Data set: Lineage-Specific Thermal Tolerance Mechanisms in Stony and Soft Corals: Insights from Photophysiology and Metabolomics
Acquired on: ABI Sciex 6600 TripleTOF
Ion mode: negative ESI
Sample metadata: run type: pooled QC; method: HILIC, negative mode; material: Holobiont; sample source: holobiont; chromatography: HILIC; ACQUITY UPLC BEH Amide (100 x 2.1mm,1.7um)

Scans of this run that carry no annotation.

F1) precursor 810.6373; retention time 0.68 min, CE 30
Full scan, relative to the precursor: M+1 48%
380.350	1
630.577	4
648.587	1
657.499	7
708.474	1
736.501	1
750.542	12
753.563	3
810.643	100

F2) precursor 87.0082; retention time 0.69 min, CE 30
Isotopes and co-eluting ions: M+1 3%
41.004	100

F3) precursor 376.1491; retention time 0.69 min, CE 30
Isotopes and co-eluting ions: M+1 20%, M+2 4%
126.056	100

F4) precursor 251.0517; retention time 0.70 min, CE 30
59.014	7
61.989	100

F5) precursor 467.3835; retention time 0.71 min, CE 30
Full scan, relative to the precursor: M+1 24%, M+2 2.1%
156.068	3
161.069	9
188.080	8
207.113	28
234.124	8
255.222	2
277.216	2
308.087	2
308.098	2
467.385	100

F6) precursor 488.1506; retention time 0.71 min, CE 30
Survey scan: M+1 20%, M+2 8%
61.988	100
112.039	16
126.055	18
160.059	6
251.102	9
268.078	15
308.090	4
431.286	5
442.059	7

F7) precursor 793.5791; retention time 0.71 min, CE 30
303.232	7
752.556	100
793.577	13

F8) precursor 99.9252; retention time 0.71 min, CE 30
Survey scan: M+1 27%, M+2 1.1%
99.929	100

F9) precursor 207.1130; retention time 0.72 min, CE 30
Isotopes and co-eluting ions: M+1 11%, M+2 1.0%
41.998	11
59.015	20
66.000	100
79.956	24
80.966	95
82.032	16

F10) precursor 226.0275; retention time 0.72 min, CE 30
65.999	62
80.015	29
107.001	100
108.009	28
122.997	39
137.996	6
150.993	6
151.998	14
167.031	6
180.029	6

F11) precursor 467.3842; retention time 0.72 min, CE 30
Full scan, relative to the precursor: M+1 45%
126.055	1
161.070	7
166.053	4
188.082	6
207.114	30
234.127	10
281.240	3
307.255	2
308.083	2
467.387	100

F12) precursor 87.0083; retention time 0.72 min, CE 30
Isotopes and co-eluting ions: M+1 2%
41.007	100

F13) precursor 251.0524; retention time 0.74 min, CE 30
59.014	4
61.989	100

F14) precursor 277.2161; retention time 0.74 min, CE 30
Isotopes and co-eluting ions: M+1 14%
59.016	20
61.990	100
65.997	7
72.992	7
87.011	25
88.006	33
109.031	18
139.049	10
190.084	12
204.147	38

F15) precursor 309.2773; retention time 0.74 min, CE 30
41.999	37
65.999	32
109.014	35
110.020	45
112.040	100
126.057	42
141.043	35
160.041	30
193.035	38
204.029	28

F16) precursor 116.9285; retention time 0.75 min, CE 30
99.927	100

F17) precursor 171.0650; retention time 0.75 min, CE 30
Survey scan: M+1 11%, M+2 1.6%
41.999	33
79.958	100
80.962	4
107.050	39
139.038	5

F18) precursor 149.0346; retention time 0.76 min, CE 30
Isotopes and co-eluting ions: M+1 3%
42.000	16
50.003	29
52.018	14
65.015	100
78.920	59
79.959	17
105.047	26

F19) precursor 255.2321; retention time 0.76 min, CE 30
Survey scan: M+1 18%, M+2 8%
41.998	1
65.998	2
67.003	3
98.025	3
99.026	3
120.011	3
125.019	2
136.990	2
138.017	2
255.230	100

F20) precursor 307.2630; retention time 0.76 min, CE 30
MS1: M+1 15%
65.998	3
90.031	1
112.040	4
115.030	2
116.932	2
141.048	2
159.028	1
165.091	6
173.031	1
307.262	100

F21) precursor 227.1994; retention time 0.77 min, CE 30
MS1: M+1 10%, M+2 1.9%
42.005	7
66.033	8
87.006	6
96.960	7
106.998	23
107.013	11
108.003	14
109.014	28
154.024	17
227.198	100

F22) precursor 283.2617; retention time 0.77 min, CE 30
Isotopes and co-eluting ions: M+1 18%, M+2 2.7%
41.999	4
96.959	1
97.027	1
163.062	1
167.034	4
194.048	1
237.053	1
281.241	2
281.259	1
283.261	100

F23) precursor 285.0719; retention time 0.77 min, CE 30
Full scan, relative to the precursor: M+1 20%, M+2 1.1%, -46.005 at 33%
41.999	100
43.017	4
68.014	9
96.958	17
141.053	5
156.027	11
239.016	4
283.260	5

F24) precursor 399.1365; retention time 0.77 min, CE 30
124.040	18
138.055	79
152.036	17
156.065	15
166.049	10
199.057	13
242.066	12
259.242	12
281.246	41
303.228	100

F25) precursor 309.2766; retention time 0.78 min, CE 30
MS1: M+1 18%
65.998	3
75.009	2
108.007	1
112.039	2
119.025	1
141.041	3
150.008	2
174.053	2
204.054	1
309.277	100

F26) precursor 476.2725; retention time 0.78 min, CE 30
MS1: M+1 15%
192.007	6
283.264	100
305.241	4
476.276	25

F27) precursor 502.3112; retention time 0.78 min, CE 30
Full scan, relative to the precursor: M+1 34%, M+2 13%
140.036	5
143.033	16
303.223	4
309.275	6
331.260	100

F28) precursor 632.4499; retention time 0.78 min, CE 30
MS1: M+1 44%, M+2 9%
328.241	1
376.214	1
630.456	1
632.454	100

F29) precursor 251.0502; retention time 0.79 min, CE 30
61.988	100

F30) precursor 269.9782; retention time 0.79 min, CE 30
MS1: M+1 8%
80.916	100

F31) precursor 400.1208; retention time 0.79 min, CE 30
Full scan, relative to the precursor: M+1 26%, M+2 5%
52.019	4
110.022	8
112.039	7
124.040	100
126.060	9
138.055	10
156.064	60
281.246	5
282.250	8
304.236	22

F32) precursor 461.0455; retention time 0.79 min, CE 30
78.919	100
80.916	13
112.039	9
143.041	10
168.010	5
210.023	17
268.272	7
404.256	13
404.282	8
428.236	17

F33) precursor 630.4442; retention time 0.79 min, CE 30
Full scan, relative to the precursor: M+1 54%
112.040	1
211.074	1
301.218	5
302.216	2
303.231	5
327.221	1
630.438	100

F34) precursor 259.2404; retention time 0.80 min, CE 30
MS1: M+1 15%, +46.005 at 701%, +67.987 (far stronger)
59.013	16
61.986	17
78.920	100

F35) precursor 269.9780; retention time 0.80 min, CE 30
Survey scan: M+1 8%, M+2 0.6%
80.917	100

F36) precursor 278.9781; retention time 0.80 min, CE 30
78.920	4
80.916	100

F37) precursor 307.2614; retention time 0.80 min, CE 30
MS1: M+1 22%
61.990	1
65.998	3
88.988	1
112.037	1
136.008	1
165.090	1
173.040	1
303.240	1
307.262	100

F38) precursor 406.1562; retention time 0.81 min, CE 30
112.040	28
124.040	46
156.068	100
172.039	31
202.086	20
229.100	67
263.092	28
280.115	22
301.122	46
328.122	22

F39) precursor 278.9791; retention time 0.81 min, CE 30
80.917	100

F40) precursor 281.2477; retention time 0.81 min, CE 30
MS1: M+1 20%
281.247	100

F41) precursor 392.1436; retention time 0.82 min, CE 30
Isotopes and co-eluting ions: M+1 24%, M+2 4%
80.917	9
86.024	6
124.039	7
142.050	100

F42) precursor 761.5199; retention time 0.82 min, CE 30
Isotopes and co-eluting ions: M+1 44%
303.230	18
734.515	89
761.519	100

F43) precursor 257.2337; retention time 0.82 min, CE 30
59.015	8
65.998	10
69.000	3
78.920	5
80.915	2
96.960	31
97.029	6
135.003	2
257.235	100

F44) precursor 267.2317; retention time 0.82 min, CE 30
78.919	33
80.917	100
97.029	7
196.059	17

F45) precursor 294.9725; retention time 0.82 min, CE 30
80.917	100

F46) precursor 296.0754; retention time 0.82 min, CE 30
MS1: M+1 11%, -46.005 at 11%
42.001	9
78.919	53
80.917	100
96.960	14
112.035	11
112.044	10
118.066	16
120.043	43
124.998	54
162.053	33

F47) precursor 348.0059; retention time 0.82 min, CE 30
78.918	100

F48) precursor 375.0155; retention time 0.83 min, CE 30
78.919	100
112.039	6
124.004	8
159.054	4
160.052	5
177.038	6
196.053	6
257.241	7

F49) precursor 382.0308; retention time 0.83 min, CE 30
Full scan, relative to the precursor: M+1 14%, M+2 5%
78.918	6
80.916	100

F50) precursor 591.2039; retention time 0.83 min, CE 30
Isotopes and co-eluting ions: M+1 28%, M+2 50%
78.919	84
80.916	100
126.054	5
251.103	6
393.143	7
564.334	5

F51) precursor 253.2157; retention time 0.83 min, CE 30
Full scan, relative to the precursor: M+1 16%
80.917	2
253.216	100

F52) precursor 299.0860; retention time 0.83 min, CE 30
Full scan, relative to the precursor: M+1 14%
41.999	28
59.016	16
72.994	12
80.918	13
137.992	16
147.019	13
167.034	13
244.045	33
253.219	36
255.231	100

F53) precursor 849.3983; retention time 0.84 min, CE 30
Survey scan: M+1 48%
78.919	100
80.917	98
753.563	53

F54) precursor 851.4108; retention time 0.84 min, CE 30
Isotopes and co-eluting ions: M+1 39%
78.919	31
80.917	100
755.566	5

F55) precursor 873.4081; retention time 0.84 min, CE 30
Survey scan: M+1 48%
78.919	100
779.571	8

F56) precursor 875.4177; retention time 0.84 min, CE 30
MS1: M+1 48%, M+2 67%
78.919	100
80.917	78
779.580	6
781.594	6
875.424	7

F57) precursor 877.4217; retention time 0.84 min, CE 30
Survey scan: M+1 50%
78.919	20
80.917	100
781.587	8

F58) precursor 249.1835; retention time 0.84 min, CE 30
248.978	100

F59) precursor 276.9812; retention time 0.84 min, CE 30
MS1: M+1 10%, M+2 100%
78.919	100

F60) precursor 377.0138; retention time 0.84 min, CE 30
80.917	100
126.056	55
127.058	22
